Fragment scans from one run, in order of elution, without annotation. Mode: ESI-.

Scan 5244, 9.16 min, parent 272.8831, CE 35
99.9256|2; 116.9282|100; 272.8829|2

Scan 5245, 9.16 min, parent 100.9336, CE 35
41.0030|1; 41.9982|1; 57.0343|5; 59.0136|100; 60.0169|11; 80.9622|1
83.9306|5; 100.9334|9

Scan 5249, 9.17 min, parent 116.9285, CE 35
59.0136|23; 66.0192|2; 80.0212|2; 87.8814|2; 90.0059|2; 100.9257|100

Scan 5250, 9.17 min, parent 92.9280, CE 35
40.0395|7; 44.9632|6; 44.9979|17; 45.9887|7; 47.0022|10; 59.0136|100
60.0170|20; 64.0066|17; 65.0143|36; 65.9983|14; 92.9277|54

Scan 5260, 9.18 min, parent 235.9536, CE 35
45.9931|1; 59.0136|3; 61.9881|100

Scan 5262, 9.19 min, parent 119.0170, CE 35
59.0136|100

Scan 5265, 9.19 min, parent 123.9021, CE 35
41.9982|15; 49.0114|6; 61.9881|100; 65.9909|8; 66.0347|9; 79.9571|8
123.9017|90

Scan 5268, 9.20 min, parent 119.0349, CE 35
59.0136|100

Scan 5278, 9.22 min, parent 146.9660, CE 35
57.9754|2; 61.9881|100; 89.0242|1

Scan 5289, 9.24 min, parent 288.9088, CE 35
59.0136|100; 60.0169|11; 61.9881|2; 68.9955|4; 76.0386|1; 112.9852|7
114.9338|2; 116.9280|1; 144.9516|1; 154.9473|2; 174.1863|1; 177.0988|1
214.9138|11; 216.9101|4; 232.9243|19; 234.9209|8; 280.8123|1

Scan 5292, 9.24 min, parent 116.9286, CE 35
59.0136|5; 73.0293|1; 75.0085|2; 99.9255|100; 116.9282|53

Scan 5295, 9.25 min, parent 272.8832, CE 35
59.0135|2; 99.9256|2; 116.9282|100; 272.8830|2

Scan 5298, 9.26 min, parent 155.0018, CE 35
59.0135|100; 76.9698|1; 78.9588|1

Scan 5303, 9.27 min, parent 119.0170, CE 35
59.0136|100

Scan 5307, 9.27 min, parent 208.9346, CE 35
59.0136|47; 68.9955|100; 70.0418|22; 112.9855|34; 136.1728|16; 154.9468|59

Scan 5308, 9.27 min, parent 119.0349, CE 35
59.0136|100

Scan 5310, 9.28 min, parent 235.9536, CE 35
45.9932|1; 59.0136|4; 61.9881|100

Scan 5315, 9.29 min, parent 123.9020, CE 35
41.9982|19; 61.9249|4; 61.9881|77; 66.0348|10; 79.8796|5; 118.0364|4
123.9017|100

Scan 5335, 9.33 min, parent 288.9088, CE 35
59.0136|100; 60.0169|11; 61.9882|1; 68.9955|3; 112.9853|4; 114.9336|2
143.9516|1; 144.9520|2; 154.9471|1; 214.9137|8; 216.9093|2; 228.9736|1
232.9242|14; 234.9208|7

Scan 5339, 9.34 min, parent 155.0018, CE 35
59.0136|100; 76.9698|2

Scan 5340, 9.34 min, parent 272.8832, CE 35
59.0136|1; 99.9256|2; 114.9336|1; 116.9283|100; 272.8828|1

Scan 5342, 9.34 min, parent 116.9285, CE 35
59.0136|5; 75.0085|2; 99.9255|100; 116.9282|53

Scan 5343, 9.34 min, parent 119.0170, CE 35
59.0136|100

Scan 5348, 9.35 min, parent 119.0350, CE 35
59.0136|100

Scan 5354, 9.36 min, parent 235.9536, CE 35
59.0136|3; 61.9881|100; 116.9282|1

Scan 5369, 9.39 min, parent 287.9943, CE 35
59.0135|100; 60.0169|12; 68.9955|3; 112.9852|3; 143.9515|2; 144.9519|2
204.9733|2; 214.9135|8; 216.9104|3; 228.9736|1; 232.9241|13; 234.9206|7

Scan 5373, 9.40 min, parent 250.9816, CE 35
47.9759|5; 48.0450|5; 61.9881|12; 68.9955|100; 79.9571|6; 112.9853|88
145.8940|5; 164.9189|6; 178.9838|12; 196.9943|12

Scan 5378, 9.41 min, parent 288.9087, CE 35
59.0136|100; 60.0169|11; 61.9881|1; 68.9955|4; 112.9853|3; 114.9338|1
143.9516|2; 144.9518|2; 154.9473|1; 204.9736|1; 214.9135|10; 216.9106|3
228.9740|2; 232.9243|14; 234.9207|7

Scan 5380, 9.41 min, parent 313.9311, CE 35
59.0138|1; 61.9881|100; 91.0218|3; 116.9282|10

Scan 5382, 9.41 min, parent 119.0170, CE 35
59.0136|100

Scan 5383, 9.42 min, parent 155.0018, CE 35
59.0135|100; 76.9697|1

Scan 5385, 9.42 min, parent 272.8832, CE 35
59.0136|2; 99.9258|2; 116.9282|100; 117.9282|1; 272.8825|2

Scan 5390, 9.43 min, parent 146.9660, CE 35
41.9983|1; 43.0187|1; 57.9754|2; 59.0137|1; 61.9881|100; 89.0242|4

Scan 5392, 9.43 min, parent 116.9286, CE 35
59.0135|4; 75.0085|2; 99.9255|100; 116.9282|53

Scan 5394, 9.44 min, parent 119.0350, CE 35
59.0136|100

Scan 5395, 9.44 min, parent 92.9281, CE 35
40.0018|6; 48.0708|6; 59.0136|100; 60.0170|9; 64.0064|20; 65.0143|36
65.9983|15; 92.9277|28

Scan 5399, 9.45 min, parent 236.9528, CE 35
59.0135|13; 61.9881|23; 79.9571|3; 99.9255|6; 100.9334|3; 116.9282|100
162.9156|2; 177.9033|1

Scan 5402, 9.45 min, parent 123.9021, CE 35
41.9982|19; 59.0136|5; 61.9881|100; 63.0724|5; 81.0424|5; 88.9016|4
94.0296|9; 123.9017|95

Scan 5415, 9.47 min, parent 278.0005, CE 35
59.0136|1; 61.9881|100; 171.1983|1; 176.1386|1

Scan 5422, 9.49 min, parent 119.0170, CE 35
59.0136|100

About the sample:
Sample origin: Homo sapiens
MS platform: Thermo Orbitrap Fusion Lumos Tribrid
Preparation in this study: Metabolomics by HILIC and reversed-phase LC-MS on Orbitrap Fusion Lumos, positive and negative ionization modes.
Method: HILIC negative mode
Treatment: rapamycin (mTOR inhibitor)
Health: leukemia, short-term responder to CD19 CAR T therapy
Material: CAR-T cells
Sample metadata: outcome: Short term responders
Project: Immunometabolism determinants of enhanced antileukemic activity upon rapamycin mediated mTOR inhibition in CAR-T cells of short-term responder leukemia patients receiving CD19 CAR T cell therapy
